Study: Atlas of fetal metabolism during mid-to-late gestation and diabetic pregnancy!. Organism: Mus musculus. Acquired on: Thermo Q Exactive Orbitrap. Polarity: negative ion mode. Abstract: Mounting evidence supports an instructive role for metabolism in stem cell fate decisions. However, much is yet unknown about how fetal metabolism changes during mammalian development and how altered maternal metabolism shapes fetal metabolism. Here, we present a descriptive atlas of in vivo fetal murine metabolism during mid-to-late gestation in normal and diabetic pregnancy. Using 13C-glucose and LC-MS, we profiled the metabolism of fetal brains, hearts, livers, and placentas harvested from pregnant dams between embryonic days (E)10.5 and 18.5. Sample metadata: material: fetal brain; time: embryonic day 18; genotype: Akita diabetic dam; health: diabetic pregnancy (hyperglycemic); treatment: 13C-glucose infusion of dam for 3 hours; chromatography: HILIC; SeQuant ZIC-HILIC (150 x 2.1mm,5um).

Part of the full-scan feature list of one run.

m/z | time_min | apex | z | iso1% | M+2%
265.055 | 5.14 | 5.3e4 | - | - | -
389.083 | 5.14 | 4.8e4 | - | - | -
320.060 | 5.14 | 4.1e4 | - | - | -
404.165 | 5.14 | 3.3e4 | - | - | -
392.124 | 5.14 | 3.2e4 | - | - | -
242.042 | 5.14 | 2.8e4 | - | - | -
203.071 | 5.14 | 2.5e4 | - | - | -
340.128 | 5.14 | 2.4e4 | - | - | -
158.044 | 5.14 | 2.3e4 | - | - | -
340.068 | 5.14 | 2.3e4 | - | - | -
94.990 | 5.14 | 2.0e4 | - | - | -
350.107 | 5.14 | 1.9e4 | - | - | -
184.988 | 5.14 | 1.6e4 | - | - | -
186.964 | 5.14 | 1.3e4 | - | - | -
389.047 | 5.19 | 1.6e5 | 1 | 13 | -
373.000 | 5.19 | 1.1e5 | - | - | -
259.128 | 5.19 | 6.2e4 | - | - | -
264.086 | 5.19 | 6.1e4 | 1 | 23 | -
425.107 | 5.19 | 5.5e4 | - | - | -
191.007 | 5.19 | 4.3e4 | - | - | -
303.009 | 5.19 | 4.1e4 | - | - | -
373.052 | 5.19 | 3.0e4 | - | - | -
225.032 | 5.19 | 2.4e4 | - | - | -
347.016 | 5.19 | 2.3e4 | - | - | -
380.987 | 5.19 | 2.3e4 | - | - | -
346.079 | 5.19 | 2.1e4 | - | - | -
325.034 | 5.19 | 1.9e4 | - | - | -
184.987 | 5.19 | 1.9e4 | - | - | -
348.095 | 5.19 | 1.8e4 | - | - | -
80.973 | 5.19 | 1.7e4 | - | - | -
176.031 | 5.19 | 1.6e4 | - | - | -
422.141 | 5.19 | 1.4e4 | - | - | -
122.023 | 5.19 | 1.2e4 | - | - | -
403.109 | 5.19 | 1.2e4 | - | - | -
99.007 | 5.24 | 1.7e5 | - | - | -
317.016 | 5.24 | 1.5e5 | 1 | 9 | -
221.018 | 5.24 | 1.2e5 | - | - | -
410.123 | 5.24 | 1.1e5 | - | - | -
399.080 | 5.24 | 7.7e4 | - | - | -
154.049 | 5.24 | 6.3e4 | - | - | -
390.078 | 5.24 | 4.5e4 | - | - | -
381.065 | 5.24 | 3.5e4 | - | - | -
421.062 | 5.24 | 3.3e4 | - | - | -
265.008 | 5.24 | 2.5e4 | - | - | -
293.113 | 5.24 | 2.3e4 | - | - | -
420.125 | 5.24 | 2.3e4 | - | - | -
261.010 | 5.24 | 2.1e4 | - | - | -
243.144 | 5.24 | 1.7e4 | - | - | -
269.211 | 5.24 | 1.4e4 | - | - | -
331.026 | 5.24 | 1.2e4 | - | - | -
121.049 | 5.30 | 5.4e4 | - | - | -
184.966 | 5.30 | 5.3e4 | - | - | -
371.972 | 5.30 | 4.2e4 | - | - | -
103.918 | 5.30 | 3.9e4 | - | - | -
413.044 | 5.30 | 3.2e4 | - | - | -
199.044 | 5.30 | 2.9e4 | - | - | -
388.079 | 5.30 | 2.2e4 | - | - | -
199.069 | 5.30 | 1.8e4 | - | - | -
216.013 | 5.30 | 1.5e4 | - | - | -
411.028 | 5.30 | 1.3e4 | - | - | -
185.117 | 5.30 | 1.3e4 | - | - | -
221.058 | 5.30 | 1.3e4 | - | - | -
262.143 | 5.30 | 1.2e4 | - | - | -
372.968 | 5.35 | 1.6e5 | 1 | 14 | -
191.025 | 5.35 | 6.7e4 | - | - | -
402.105 | 5.35 | 6.5e4 | - | - | -
190.949 | 5.35 | 5.9e4 | - | - | -
191.049 | 5.35 | 5.4e4 | - | - | -
391.030 | 5.35 | 4.5e4 | - | - | -
414.123 | 5.35 | 3.6e4 | - | - | -
129.021 | 5.35 | 3.6e4 | - | - | -
128.979 | 5.35 | 3.4e4 | - | - | -
363.072 | 5.35 | 2.8e4 | - | - | -
405.026 | 5.35 | 2.8e4 | - | - | -
171.039 | 5.35 | 2.3e4 | - | - | -
157.024 | 5.35 | 1.9e4 | - | - | -
223.026 | 5.35 | 1.3e4 | - | - | -
222.096 | 5.41 | 8.0e4 | - | - | -
213.000 | 5.41 | 7.7e4 | - | - | -
159.028 | 5.41 | 5.1e4 | - | - | -
364.982 | 5.41 | 3.6e4 | - | - | -
182.897 | 5.41 | 3.6e4 | - | - | -
188.937 | 5.41 | 2.8e4 | - | - | -
217.014 | 5.41 | 2.6e4 | - | - | -
275.000 | 5.41 | 2.3e4 | - | - | -
100.002 | 5.41 | 1.4e4 | - | - | -
193.106 | 5.41 | 1.3e4 | - | - | -
312.009 | 5.41 | 1.1e4 | - | - | -
146.080 | 5.46 | 1.7e5 | - | - | -
293.995 | 5.46 | 8.9e4 | - | - | -
443.104 | 5.46 | 6.5e4 | - | - | -
261.004 | 5.46 | 3.4e4 | - | - | -
264.059 | 5.46 | 2.9e4 | - | - | -
185.041 | 5.46 | 2.7e4 | - | - | -
351.069 | 5.46 | 2.7e4 | - | - | -
252.992 | 5.46 | 2.5e4 | - | - | -
369.058 | 5.46 | 2.2e4 | - | - | -
110.034 | 5.46 | 2.2e4 | - | - | -
81.044 | 5.46 | 2.0e4 | - | - | -
453.163 | 5.46 | 1.7e4 | - | - | -
228.086 | 5.46 | 1.5e4 | - | - | -
236.058 | 5.46 | 1.5e4 | - | - | -
305.079 | 5.46 | 1.4e4 | - | - | -
155.069 | 5.46 | 1.4e4 | - | - | -
109.039 | 5.46 | 1.3e4 | - | - | -
126.054 | 5.46 | 1.3e4 | - | - | -
343.051 | 5.51 | 9.1e4 | - | - | -
191.011 | 5.51 | 8.5e4 | - | - | -
191.046 | 5.51 | 7.4e4 | - | - | -
182.954 | 5.51 | 6.3e4 | - | - | -
412.107 | 5.51 | 4.7e4 | - | - | -
125.034 | 5.51 | 3.2e4 | - | - | -
129.013 | 5.51 | 3.2e4 | - | - | -
433.191 | 5.51 | 3.1e4 | - | - | -
116.083 | 5.51 | 2.9e4 | - | - | -
279.097 | 5.51 | 2.6e4 | - | - | -
308.097 | 5.51 | 2.3e4 | - | - | -
365.082 | 5.51 | 2.3e4 | - | - | -
392.165 | 5.51 | 1.5e4 | - | - | -
298.912 | 5.51 | 1.5e4 | - | - | -
214.081 | 5.51 | 1.2e4 | - | - | -
173.116 | 5.51 | 9.8e3 | - | - | -
435.086 | 5.56 | 1.4e5 | 1 | 17 | -
187.095 | 5.56 | 3.9e4 | - | - | -
487.129 | 5.56 | 2.3e4 | - | - | -
345.020 | 5.56 | 2.2e4 | - | - | -
338.107 | 5.56 | 2.0e4 | - | - | -
366.037 | 5.56 | 1.7e4 | - | - | -
421.166 | 5.56 | 1.5e4 | - | - | -
296.988 | 5.56 | 1.4e4 | - | - | -
362.111 | 5.56 | 1.4e4 | - | - | -
176.065 | 5.56 | 1.3e4 | - | - | -
244.058 | 5.56 | 1.2e4 | - | - | -
96.991 | 5.56 | 1.2e4 | - | - | -
376.116 | 5.61 | 5.8e4 | - | - | -
148.061 | 5.61 | 5.6e4 | - | - | -
182.935 | 5.61 | 5.1e4 | - | - | -
250.070 | 5.61 | 5.0e4 | - | - | -
171.076 | 5.61 | 4.6e4 | - | - | -
454.147 | 5.61 | 4.2e4 | - | - | -
317.097 | 5.61 | 3.8e4 | - | - | -
191.054 | 5.61 | 3.7e4 | - | - | -
116.074 | 5.61 | 3.4e4 | - | - | -
116.056 | 5.61 | 3.1e4 | - | - | -
417.076 | 5.61 | 2.7e4 | - | - | -
395.093 | 5.61 | 2.6e4 | - | - | -
182.949 | 5.61 | 2.4e4 | - | - | -
327.042 | 5.61 | 2.3e4 | - | - | -
384.094 | 5.61 | 2.2e4 | - | - | -
168.062 | 5.61 | 2.1e4 | - | - | -
94.991 | 5.61 | 2.0e4 | - | - | -
116.073 | 5.61 | 2.0e4 | - | - | -
182.976 | 5.61 | 1.8e4 | - | - | -
194.989 | 5.61 | 1.8e4 | - | - | -
207.049 | 5.61 | 1.5e4 | - | - | -
116.054 | 5.61 | 1.4e4 | - | - | -
127.038 | 5.61 | 1.4e4 | - | - | -
397.063 | 5.61 | 1.2e4 | - | - | -
94.968 | 5.61 | 1.1e4 | - | - | -
265.043 | 5.66 | 7.9e4 | - | - | -
425.102 | 5.66 | 6.8e4 | - | - | -
129.037 | 5.66 | 3.8e4 | - | - | -
129.033 | 5.66 | 3.1e4 | - | - | -
191.000 | 5.66 | 2.6e4 | - | - | -
320.096 | 5.66 | 2.1e4 | - | - | -
116.078 | 5.66 | 2.0e4 | - | - | -
295.994 | 5.66 | 1.8e4 | - | - | -
280.103 | 5.66 | 1.7e4 | - | - | -
129.008 | 5.66 | 1.7e4 | - | - | -
305.035 | 5.66 | 1.6e4 | - | - | -
152.021 | 5.66 | 1.6e4 | - | - | -
266.009 | 5.66 | 1.2e4 | - | - | -
250.985 | 5.66 | 1.0e4 | - | - | -
233.076 | 5.72 | 1.3e5 | 1 | 12 | -
784.145 | 5.72 | 1.1e5 | 1 | 34 | -
143.044 | 5.72 | 6.9e4 | - | - | -
391.569 | 5.72 | 5.3e4 | - | - | -
371.081 | 5.72 | 4.0e4 | - | - | -
302.134 | 5.72 | 3.9e4 | - | - | -
150.040 | 5.72 | 3.7e4 | - | - | -
191.037 | 5.72 | 3.0e4 | - | - | -
208.068 | 5.72 | 2.7e4 | - | - | -
184.951 | 5.72 | 2.5e4 | - | - | -
455.094 | 5.72 | 2.4e4 | - | - | -
184.952 | 5.72 | 2.3e4 | - | - | -
379.163 | 5.72 | 2.0e4 | - | - | -
169.085 | 5.72 | 2.0e4 | - | - | -
166.047 | 5.72 | 2.0e4 | - | - | -
140.976 | 5.72 | 1.9e4 | - | - | -
342.092 | 5.72 | 1.8e4 | - | - | -
186.060 | 5.72 | 1.6e4 | - | - | -
274.027 | 5.72 | 1.4e4 | - | - | -
306.056 | 5.72 | 1.4e4 | - | - | -
129.027 | 5.72 | 1.3e4 | - | - | -
105.017 | 5.77 | 1.6e5 | - | - | -
182.955 | 5.77 | 7.1e4 | - | - | -
182.955 | 5.77 | 6.7e4 | - | - | -
360.103 | 5.77 | 3.7e4 | - | - | -
382.060 | 5.77 | 2.8e4 | - | - | -
192.086 | 5.77 | 2.4e4 | - | - | -
108.028 | 5.77 | 2.2e4 | - | - | -
166.046 | 5.77 | 2.2e4 | - | - | -
252.045 | 5.77 | 2.0e4 | - | - | -
290.027 | 5.77 | 2.0e4 | - | - | -
134.971 | 5.77 | 1.9e4 | - | - | -
433.071 | 5.77 | 1.8e4 | - | - | -
173.956 | 5.77 | 1.6e4 | - | - | -
220.935 | 5.77 | 1.4e4 | - | - | -
138.940 | 5.77 | 1.1e4 | - | - | -
149.044 | 5.83 | 2.0e5 | 1 | 6 | -
165.075 | 5.83 | 1.3e5 | - | - | -
365.034 | 5.83 | 9.9e4 | - | - | -
240.053 | 5.83 | 5.7e4 | - | - | -
145.060 | 5.83 | 4.4e4 | - | - | -
114.039 | 5.83 | 2.7e4 | - | - | -
341.070 | 5.83 | 2.4e4 | - | - | -
114.049 | 5.83 | 2.2e4 | - | - | -
127.997 | 5.83 | 2.1e4 | - | - | -
283.077 | 5.83 | 1.7e4 | - | - | -
364.050 | 5.83 | 1.6e4 | - | - | -
308.056 | 5.83 | 1.5e4 | - | - | -
363.019 | 5.83 | 1.2e4 | - | - | -
172.956 | 5.88 | 1.7e5 | - | - | -
88.039 | 5.88 | 1.2e5 | - | - | -
187.107 | 5.88 | 8.5e4 | - | - | -
236.003 | 5.88 | 8.4e4 | - | - | -
96.976 | 5.88 | 6.2e4 | - | - | -
218.029 | 5.88 | 5.2e4 | - | - | -
347.023 | 5.88 | 4.1e4 | - | - | -
361.123 | 5.88 | 3.9e4 | - | - | -
177.039 | 5.88 | 3.4e4 | - | - | -
305.061 | 5.88 | 3.2e4 | - | - | -
138.021 | 5.88 | 3.1e4 | - | - | -
253.030 | 5.88 | 2.5e4 | - | - | -
182.929 | 5.88 | 2.4e4 | - | - | -
205.081 | 5.88 | 2.4e4 | - | - | -
154.945 | 5.88 | 2.4e4 | - | - | -
296.072 | 5.88 | 2.3e4 | - | - | -
423.087 | 5.88 | 2.1e4 | - | - | -
320.060 | 5.88 | 1.9e4 | - | - | -
342.132 | 5.88 | 1.8e4 | - | - | -
232.923 | 5.88 | 1.8e4 | - | - | -
244.117 | 5.88 | 1.7e4 | - | - | -
342.041 | 5.88 | 1.4e4 | - | - | -
302.053 | 5.88 | 1.4e4 | - | - | -
229.070 | 5.88 | 1.4e4 | - | - | -
381.029 | 5.93 | 1.2e5 | 1 | 16 | -
131.044 | 5.93 | 1.1e5 | - | - | -
212.021 | 5.93 | 8.8e4 | - | - | -
166.016 | 5.93 | 5.3e4 | - | - | -
222.042 | 5.93 | 5.3e4 | - | - | -
114.068 | 5.93 | 5.0e4 | - | - | -
196.027 | 5.93 | 4.4e4 | - | - | -
377.154 | 5.93 | 3.3e4 | - | - | -
281.050 | 5.93 | 3.2e4 | - | - | -
114.058 | 5.93 | 3.2e4 | - | - | -
390.979 | 5.93 | 2.4e4 | - | - | -
369.108 | 5.93 | 2.3e4 | - | - | -
215.102 | 5.93 | 2.3e4 | - | - | -
406.900 | 5.93 | 2.3e4 | - | - | -
115.051 | 5.93 | 2.2e4 | - | - | -
306.082 | 5.93 | 1.7e4 | - | - | -
379.013 | 5.93 | 1.5e4 | - | - | -
411.138 | 5.93 | 1.5e4 | - | - | -
230.984 | 5.93 | 1.2e4 | - | - | -
300.038 | 5.98 | 2.0e5 | 1 | 10 | -
117.064 | 5.98 | 1.3e5 | - | - | -
354.081 | 5.98 | 1.3e5 | 1 | 16 | -
354.030 | 5.98 | 1.3e5 | 1 | 13 | -
252.107 | 5.98 | 1.1e5 | - | - | -
405.102 | 5.98 | 1.0e5 | - | - | -
594.206 | 5.98 | 9.5e4 | - | - | -
413.134 | 5.98 | 9.4e4 | - | - | -
115.002 | 5.98 | 9.3e4 | - | - | -
242.039 | 5.98 | 8.8e4 | - | - | -
399.094 | 5.98 | 7.9e4 | - | - | -
216.086 | 5.98 | 5.9e4 | - | - | -
361.138 | 5.98 | 5.1e4 | - | - | -
392.058 | 5.98 | 4.4e4 | - | - | -
218.021 | 5.98 | 4.4e4 | - | - | -
586.175 | 5.98 | 4.3e4 | - | - | -
118.067 | 5.98 | 4.1e4 | - | - | -
217.117 | 5.98 | 4.1e4 | - | - | -
189.075 | 5.98 | 3.4e4 | - | - | -
163.038 | 5.98 | 3.4e4 | - | - | -
190.990 | 5.98 | 3.2e4 | - | - | -
602.238 | 5.98 | 3.2e4 | - | - | -
277.085 | 5.98 | 2.9e4 | - | - | -
317.111 | 5.98 | 2.5e4 | - | - | -
162.039 | 5.98 | 2.5e4 | - | - | -
308.011 | 5.98 | 2.4e4 | - | - | -
232.092 | 5.98 | 2.3e4 | - | - | -
229.046 | 5.98 | 2.2e4 | - | - | -
421.076 | 5.98 | 2.2e4 | - | - | -
201.086 | 5.98 | 2.0e4 | - | - | -
336.896 | 5.98 | 1.9e4 | - | - | -
394.073 | 5.98 | 1.8e4 | - | - | -
236.022 | 5.98 | 1.7e4 | - | - | -
329.122 | 5.98 | 1.6e4 | - | - | -
114.956 | 5.98 | 1.4e4 | - | - | -
348.085 | 6.04 | 1.5e5 | 1 | 22 | -
334.989 | 6.04 | 1.1e5 | - | - | -
239.002 | 6.04 | 1.0e5 | - | - | -
316.979 | 6.04 | 6.7e4 | - | - | -
167.011 | 6.04 | 6.3e4 | - | - | -
351.072 | 6.04 | 5.3e4 | - | - | -
182.995 | 6.04 | 4.7e4 | - | - | -
350.092 | 6.04 | 4.6e4 | - | - | -
114.041 | 6.04 | 4.3e4 | - | - | -
371.107 | 6.04 | 3.7e4 | - | - | -
378.102 | 6.04 | 3.7e4 | - | - | -
324.055 | 6.04 | 3.5e4 | - | - | -
114.022 | 6.04 | 3.1e4 | - | - | -
333.010 | 6.04 | 3.0e4 | - | - | -
178.053 | 6.04 | 2.9e4 | - | - | -
180.039 | 6.04 | 2.8e4 | - | - | -
332.133 | 6.04 | 2.7e4 | - | - | -
333.993 | 6.04 | 2.6e4 | - | - | -
369.096 | 6.04 | 2.5e4 | - | - | -
223.071 | 6.04 | 2.4e4 | - | - | -
172.045 | 6.04 | 2.3e4 | - | - | -
238.005 | 6.04 | 2.3e4 | - | - | -
170.080 | 6.04 | 2.3e4 | - | - | -
255.034 | 6.04 | 1.9e4 | - | - | -
258.013 | 6.04 | 1.8e4 | - | - | -
156.076 | 6.04 | 1.8e4 | - | - | -
241.092 | 6.04 | 1.7e4 | - | - | -
181.061 | 6.04 | 1.6e4 | - | - | -
157.060 | 6.04 | 1.3e4 | - | - | -
132.028 | 6.09 | 2.0e5 | - | - | -
252.064 | 6.09 | 1.0e5 | 1 | 23 | 26
211.038 | 6.09 | 9.0e4 | - | - | -
159.076 | 6.09 | 8.6e4 | - | - | -
135.023 | 6.09 | 7.4e4 | - | - | -
135.033 | 6.09 | 7.2e4 | - | - | -
308.993 | 6.09 | 6.5e4 | - | - | -
282.083 | 6.09 | 6.3e4 | - | - | -
294.086 | 6.09 | 5.4e4 | - | - | -
135.032 | 6.09 | 5.2e4 | - | - | -
134.986 | 6.09 | 4.6e4 | - | - | -
290.086 | 6.09 | 4.3e4 | - | - | -
114.018 | 6.09 | 3.3e4 | - | - | -
135.021 | 6.09 | 3.0e4 | - | - | -
273.027 | 6.09 | 2.8e4 | - | - | -
180.072 | 6.09 | 2.6e4 | - | - | -
299.096 | 6.09 | 2.0e4 | - | - | -
160.023 | 6.09 | 1.9e4 | - | - | -
335.041 | 6.09 | 1.8e4 | - | - | -
328.058 | 6.14 | 1.9e5 | 1 | 24 | 27
141.065 | 6.14 | 9.5e4 | - | - | -
331.068 | 6.14 | 5.5e4 | - | - | -
356.063 | 6.14 | 4.3e4 | - | - | -
135.035 | 6.14 | 3.0e4 | - | - | -
193.034 | 6.14 | 2.8e4 | - | - | -
398.055 | 6.14 | 1.7e4 | - | - | -
169.121 | 6.14 | 1.5e4 | - | - | -
341.169 | 6.19 | 1.8e5 | 1 | 16 | -
245.113 | 6.19 | 7.8e4 | - | - | -
363.151 | 6.19 | 5.0e4 | - | - | -
220.081 | 6.19 | 4.2e4 | - | - | -
159.039 | 6.19 | 3.6e4 | - | - | -
236.076 | 6.19 | 3.6e4 | - | - | -
362.100 | 6.19 | 3.5e4 | - | - | -
175.071 | 6.19 | 3.2e4 | - | - | -
356.118 | 6.19 | 3.2e4 | - | - | -
120.065 | 6.19 | 2.8e4 | - | - | -
339.190 | 6.19 | 2.7e4 | - | - | -
552.256 | 6.19 | 2.4e4 | - | - | -
182.978 | 6.19 | 2.2e4 | - | - | -
160.059 | 6.19 | 2.1e4 | - | - | -
479.075 | 6.19 | 1.8e4 | - | - | -
338.053 | 6.19 | 1.7e4 | - | - | -
166.060 | 6.19 | 1.6e4 | - | - | -
185.117 | 6.19 | 1.2e4 | - | - | -
365.118 | 6.24 | 1.3e5 | - | - | -
347.107 | 6.24 | 8.9e4 | - | - | -
135.010 | 6.24 | 8.2e4 | - | - | -
325.039 | 6.24 | 8.1e4 | - | - | -
227.102 | 6.24 | 7.0e4 | - | - | -
355.050 | 6.24 | 6.6e4 | - | - | -
182.936 | 6.24 | 5.2e4 | - | - | -
160.096 | 6.24 | 4.0e4 | - | - | -
238.049 | 6.24 | 3.4e4 | - | - | -
290.060 | 6.24 | 3.0e4 | - | - | -
347.056 | 6.24 | 2.7e4 | - | - | -
193.070 | 6.24 | 2.5e4 | - | - | -
384.178 | 6.24 | 2.3e4 | - | - | -
135.049 | 6.24 | 2.1e4 | - | - | -
224.997 | 6.24 | 2.0e4 | - | - | -
383.201 | 6.24 | 2.0e4 | - | - | -
194.989 | 6.24 | 1.3e4 | - | - | -
103.002 | 6.29 | 1.5e5 | - | - | -
309.044 | 6.29 | 1.5e5 | 1 | 18 | -
220.117 | 6.29 | 1.2e5 | - | - | -
73.028 | 6.29 | 9.7e4 | - | - | -
326.071 | 6.29 | 8.3e4 | 1 | 20 | -
158.117 | 6.29 | 8.2e4 | - | - | -
141.015 | 6.29 | 7.6e4 | - | - | -
195.073 | 6.29 | 6.5e4 | - | - | -
135.045 | 6.29 | 6.4e4 | - | - | -
